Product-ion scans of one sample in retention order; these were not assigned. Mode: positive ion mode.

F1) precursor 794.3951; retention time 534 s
<pre>
551.2757,100
794.3855,78
244.1318,53
423.2300,32
395.2360,23
455.1578,20
440.2560,19
310.1445,16
395.2167,14
455.1025,12
758.3022,10
187.1412,9
377.2281,9
455.2445,9
455.2777,8
455.2082,7
215.1366,7
584.2258,6
339.1998,6
282.1488,6
351.1970,6
776.3647,6
734.2402,6
583.1484,5
242.1516,5
551.2455,4
756.2438,4
147.0799,4
372.1739,4
355.1748,4
628.2811,4
343.2096,4
209.0802,4
310.1622,4
521.2007,4
405.2130,3
</pre>

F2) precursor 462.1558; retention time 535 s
<pre>
159.0123,100
249.0912,75
416.1704,68
398.1458,58
416.1432,46
250.0902,40
398.1312,39
251.0200,35
160.0088,35
160.0156,35
187.0131,34
205.0127,32
178.0258,30
177.0201,30
370.1669,30
206.0105,28
211.1390,24
341.0152,23
120.0779,23
370.1404,21
320.1664,20
268.1093,18
56.9676,15
140.0709,13
124.0093,12
445.1145,12
183.0893,11
70.0655,9
267.0935,9
188.0128,8
462.1521,6
370.1559,5
252.0309,4
96.0500,3
</pre>

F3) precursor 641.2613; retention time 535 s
<pre>
283.0717,100
385.1189,95
431.1219,54
265.0623,32
413.1143,15
169.0066,4
641.2677,4
282.0196,4
174.9866,4
385.0851,4
181.0973,3
265.0234,3
126.0012,2
475.2407,2
263.0382,2
373.1836,2
209.0005,2
362.1676,2
197.0017,2
</pre>

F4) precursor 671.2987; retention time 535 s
<pre>
415.1515,100
369.1465,40
397.1448,23
249.0911,22
625.2900,18
159.0111,13
505.2291,12
205.0159,8
295.0905,8
461.1491,7
251.0253,7
625.2528,5
267.0952,5
295.1068,4
177.0203,4
187.0070,3
397.1202,3
625.3215,2
</pre>

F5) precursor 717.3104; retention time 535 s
<pre>
378.1335,100
586.2083,66
297.0677,42
360.1494,18
378.1652,17
267.1064,16
362.1880,14
350.1352,14
507.1908,12
279.0562,10
699.2520,10
492.2712,8
131.0093,8
355.1426,7
211.1503,7
455.1100,6
247.0429,6
247.1382,6
226.1225,6
341.0761,5
699.2781,5
249.0905,4
246.0601,4
244.1203,4
507.1737,4
473.2138,4
472.2188,3
264.0646,3
213.1174,3
205.0268,3
70.0649,2
279.0384,2
</pre>

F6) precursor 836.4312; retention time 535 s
<pre>
626.3055,100
416.1560,100
415.1647,76
415.1461,71
369.1446,70
370.1469,48
497.2328,37
626.2698,31
249.0955,25
416.1190,24
397.1461,23
397.1308,18
205.0187,18
159.0114,17
580.2037,16
187.0037,13
497.0928,11
625.2950,4
625.3268,4
384.1712,3
</pre>

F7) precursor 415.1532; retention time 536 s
<pre>
229.1547,100
249.0895,38
70.0667,32
159.0089,28
369.1472,23
159.1127,20
397.1403,17
72.0847,7
211.1571,6
267.1039,5
173.1199,4
60.0497,4
205.0187,4
187.0013,4
132.0986,4
227.1260,3
177.0356,3
86.1000,3
226.1501,3
221.0895,3
215.1509,2
187.0164,2
300.1478,2
114.0871,2
</pre>

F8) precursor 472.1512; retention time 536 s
<pre>
385.1159,100
283.0723,94
265.0608,22
195.0209,11
208.9989,11
181.0042,10
265.0727,8
431.1236,7
181.0931,7
174.9859,7
244.1240,6
413.1248,6
225.0028,5
282.1771,5
244.1354,5
139.9798,5
403.1338,4
169.0172,4
337.1448,4
301.0960,4
267.0820,4
70.0659,4
224.9847,3
125.9968,3
472.1501,3
263.0462,3
301.0772,3
123.9839,3
209.0872,3
199.1647,3
309.1172,3
182.0942,2
223.0172,2
124.0778,2
193.0097,2
239.9804,2
</pre>

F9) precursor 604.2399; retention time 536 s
<pre>
281.0218,100
394.1111,81
386.1345,19
350.1212,19
265.0304,17
473.1633,16
235.0113,16
265.0145,13
378.1320,13
191.0806,11
514.1667,11
366.1245,10
279.1343,10
376.1005,10
237.0323,9
227.9992,8
394.0671,8
213.1234,7
376.0779,6
227.0041,6
394.1494,6
70.0669,5
263.0191,5
279.0282,4
249.0789,4
181.0990,4
378.1072,4
202.0229,4
358.1450,4
142.0033,3
558.2250,3
239.0904,3
396.1000,3
280.0310,2
263.0016,2
246.0103,2
</pre>

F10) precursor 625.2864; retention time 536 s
<pre>
415.1480,100
369.1438,38
249.0913,37
397.1362,30
159.0127,15
415.0674,11
267.1026,10
205.0209,10
187.0001,6
397.1627,5
229.1584,4
177.0211,4
387.1569,3
401.1154,3
362.1690,3
340.1762,3
433.1949,2
</pre>

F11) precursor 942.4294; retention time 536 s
<pre>
942.4255,100
681.2946,60
534.2248,24
465.2121,21
699.3212,17
337.1519,16
244.1293,16
699.2892,13
552.2430,11
391.1943,7
257.1262,7
924.4146,7
653.2880,6
326.1463,5
354.1896,5
309.1134,4
552.2120,4
354.1689,3
663.3127,3
664.2527,3
147.0788,3
447.1938,3
437.2116,3
653.3276,3
209.0930,2
517.2164,2
240.0912,2
207.1165,2
445.2188,2
437.1902,2
240.1087,2
603.1580,2
603.2585,2
129.0724,1
146.0942,1
488.2267,1
</pre>

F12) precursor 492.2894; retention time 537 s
<pre>
492.2903,100
225.1729,15
345.2218,14
475.2681,10
328.2056,6
408.2487,5
249.1645,4
490.7483,4
474.3016,3
150.0961,3
183.1438,3
166.0823,3
277.1608,3
298.1451,3
261.1651,2
70.0661,2
157.1116,2
242.1916,2
112.0869,2
216.1300,2
281.0285,2
197.0967,2
86.0991,2
223.1055,2
263.1687,2
408.2692,2
244.1235,2
346.1770,2
438.2552,2
474.2572,1
411.2136,1
211.1446,1
210.1670,1
182.1722,1
315.1967,1
71.0507,1
</pre>

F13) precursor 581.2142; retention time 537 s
<pre>
371.0808,100
159.0114,45
353.0691,41
205.0158,35
415.1458,31
369.1510,23
249.0911,22
397.1406,20
177.0237,15
325.0749,13
415.1678,12
187.0067,9
335.0524,7
307.0683,7
267.0999,5
395.0410,4
455.0729,4
279.0764,3
413.0945,3
</pre>

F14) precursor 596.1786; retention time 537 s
<pre>
386.1224,100
191.9855,40
209.9959,40
237.9901,26
432.1234,23
358.1300,21
370.1315,20
414.1147,17
178.9813,16
358.0526,12
175.9907,11
147.9568,11
340.0484,9
430.1013,9
160.9677,8
161.9772,7
176.9689,6
578.2751,4
55.9364,4
386.0558,4
91.0538,4
264.0613,4
358.0282,4
499.2462,4
386.0303,3
137.9758,3
222.0005,3
226.0063,2
250.0301,2
133.9782,2
432.1574,2
430.1553,2
</pre>

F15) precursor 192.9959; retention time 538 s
<pre>
91.0550,100
72.9384,30
133.1003,25
105.0723,21
174.9797,20
65.0405,17
135.0457,12
77.0410,7
131.0879,7
55.9419,6
121.0675,5
51.0258,4
67.0554,3
56.9676,2
</pre>

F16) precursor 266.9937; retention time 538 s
<pre>
192.9944,100
174.9841,89
91.0564,53
176.9969,48
56.9445,21
70.0669,20
251.1195,14
72.9379,13
55.9414,12
166.0792,10
193.0491,8
183.1458,8
177.9728,8
242.2181,8
159.0135,8
156.0831,8
84.0768,7
148.9983,7
129.0755,7
121.0651,7
243.2313,6
223.1358,6
51.0273,6
84.0844,6
65.0408,5
56.0512,5
103.0544,4
72.0783,3
164.9725,3
151.0362,2
100.9318,2
</pre>

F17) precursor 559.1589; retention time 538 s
<pre>
349.1084,100
321.1154,79
210.0815,41
393.0618,32
293.1163,29
367.1315,23
238.0386,19
367.1126,17
236.0262,14
324.0098,9
226.9995,9
541.1132,8
411.1224,8
281.0291,7
245.0085,7
367.1003,7
223.0473,7
347.1063,7
321.1393,6
307.0909,6
208.0331,6
244.1273,5
224.0678,5
393.1047,5
381.0988,5
212.9998,5
363.1702,5
195.0750,5
194.0506,5
393.0854,4
151.0007,4
268.0065,4
238.0903,4
226.9859,4
166.0201,3
141.9888,3
</pre>

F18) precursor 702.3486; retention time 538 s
<pre>
363.1702,100
362.1667,85
249.0803,11
250.0863,7
231.0691,5
702.3400,3
340.1736,3
444.1017,2
</pre>

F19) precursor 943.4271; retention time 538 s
<pre>
943.4411,100
682.2955,71
681.2946,26
700.3116,24
465.2075,20
337.1483,20
244.1293,19
534.2432,17
535.2273,15
466.2058,12
735.3452,11
240.1020,10
355.1823,7
699.3188,6
338.1554,6
437.2168,6
699.2913,5
653.3119,5
392.1860,5
327.1265,5
257.1302,5
309.1094,5
392.2073,5
518.2249,5
391.1973,4
535.2621,4
925.4429,4
346.1552,4
345.1487,4
681.3309,4
257.1234,4
672.3450,4
637.3071,3
604.3096,3
181.0995,3
553.2482,3
</pre>

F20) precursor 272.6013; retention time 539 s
<pre>
70.0669,100
159.0116,82
253.0876,65
247.0440,53
170.0487,47
121.9916,41
187.0056,37
219.0414,35
84.0460,34
264.0630,25
265.0485,24
141.0746,24
153.0201,23
209.0931,22
267.0991,19
56.9667,19
181.1029,17
140.0707,16
205.0656,16
235.0709,15
122.0261,14
177.0246,14
124.0061,14
86.0985,13
154.0192,12
246.0589,12
103.0563,11
124.0423,11
209.1369,10
108.0116,10
148.0720,10
216.0620,9
153.0609,9
236.0650,8
198.0587,8
194.0109,8
</pre>

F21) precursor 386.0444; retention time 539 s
<pre>
191.9855,100
209.9967,49
237.9930,12
163.9890,8
176.9629,8
118.0398,5
192.9958,4
209.0926,4
91.0547,4
55.9367,4
219.9785,3
181.0966,3
131.9642,3
174.9837,3
70.0666,3
173.9719,3
145.9810,2
182.1020,2
</pre>

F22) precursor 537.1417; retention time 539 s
<pre>
371.0786,100
159.0121,81
353.0683,62
205.0155,51
177.0213,31
325.0740,17
335.0559,12
187.0069,8
282.0525,8
307.0602,5
343.0732,5
251.0253,4
223.0241,4
406.1651,3
378.1972,2
</pre>

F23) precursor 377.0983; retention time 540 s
<pre>
183.0387,100
165.0292,91
211.1454,46
163.0336,36
147.0180,33
303.1021,32
181.0443,31
285.0856,23
301.0976,20
283.0862,17
211.0334,15
145.0219,14
329.0940,10
193.0270,10
331.0612,8
191.0316,6
331.0959,6
86.0985,6
209.0321,5
98.0616,5
201.0517,5
151.0166,4
265.0753,4
159.0015,3
70.0687,3
120.0779,3
265.0900,3
103.0533,3
187.0762,3
195.1146,3
121.0854,2
193.0194,2
219.0759,2
222.1126,2
209.0437,2
</pre>

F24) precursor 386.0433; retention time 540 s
<pre>
191.9860,100
209.9967,52
237.9941,13
163.9911,8
176.9624,7
192.9926,5
219.9808,4
118.0414,4
91.0544,4
55.9359,4
70.0667,3
174.9813,2
178.9769,2
131.9628,2
182.0965,2
209.0989,2
210.0886,2
</pre>

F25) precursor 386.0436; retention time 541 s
<pre>
191.9857,100
209.9960,51
237.9918,17
219.9820,7
163.9886,6
192.9935,5
91.0541,5
176.9612,5
118.0416,4
55.9378,4
229.1509,3
131.9657,3
159.0085,3
173.9775,3
70.0667,3
209.0894,3
230.1534,2
181.0969,2
147.9592,2
</pre>

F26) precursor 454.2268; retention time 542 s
<pre>
323.1330,100
207.0988,67
454.2294,61
181.0955,39
212.0949,33
229.1130,30
246.1479,28
159.0116,27
213.1140,26
70.0703,25
324.1127,22
187.1159,21
166.0901,19
208.1098,17
323.1500,16
200.1402,15
229.1315,14
200.1308,13
110.0303,13
436.2361,13
183.1116,12
166.0838,12
163.1054,12
288.0342,10
205.0166,9
141.1049,7
209.0733,7
228.1441,5
201.1282,4
168.0172,4
</pre>

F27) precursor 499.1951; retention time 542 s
<pre>
271.1000,100
137.0602,78
499.1979,50
411.1491,14
337.0858,12
183.0901,11
245.1405,10
411.1277,10
136.0727,10
165.0702,10
332.0792,9
183.0749,9
307.0674,9
168.0566,9
295.0838,9
70.0661,8
272.1743,8
151.0649,8
241.0824,8
225.0954,8
453.1721,7
154.0814,6
149.0621,6
122.0408,6
226.1246,5
91.0510,3
81.0381,3
315.1247,3
244.1379,3
</pre>

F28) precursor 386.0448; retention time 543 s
<pre>
191.9858,100
209.9952,55
237.9886,12
163.9891,7
118.0405,6
176.9620,5
55.9367,5
209.0946,4
219.9840,4
91.0550,4
173.9745,3
174.9824,3
131.9638,2
70.0654,2
192.9881,2
159.0157,2
</pre>

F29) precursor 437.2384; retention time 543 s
<pre>
437.2328,100
213.1190,65
70.0677,31
116.0694,10
283.0690,10
282.0287,10
86.0999,9
277.1114,8
120.0859,7
183.0983,7
324.1523,7
306.1393,6
396.0928,5
212.1253,5
322.1858,5
200.9860,4
373.1386,3
292.1346,3
283.0144,3
84.0478,2
155.0841,2
</pre>

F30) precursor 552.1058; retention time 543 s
<pre>
209.9962,100
191.9855,98
237.9915,85
386.0359,18
163.9911,14
219.9854,10
358.0523,10
221.9962,10
386.1077,10
342.1073,9
178.9817,8
358.0316,7
386.0835,6
331.0704,6
340.0397,5
176.9690,4
91.0541,4
147.9594,3
340.0612,3
294.9927,3
231.0797,3
192.0819,3
176.9597,3
221.0137,3
131.9622,3
202.0468,3
340.0284,2
179.9863,2
55.9358,2
163.0287,2
70.0695,2
</pre>

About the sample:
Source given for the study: vinegar
MS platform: Agilent 5977B,  TripleTOF5600
Material: commercial vinegar
Study: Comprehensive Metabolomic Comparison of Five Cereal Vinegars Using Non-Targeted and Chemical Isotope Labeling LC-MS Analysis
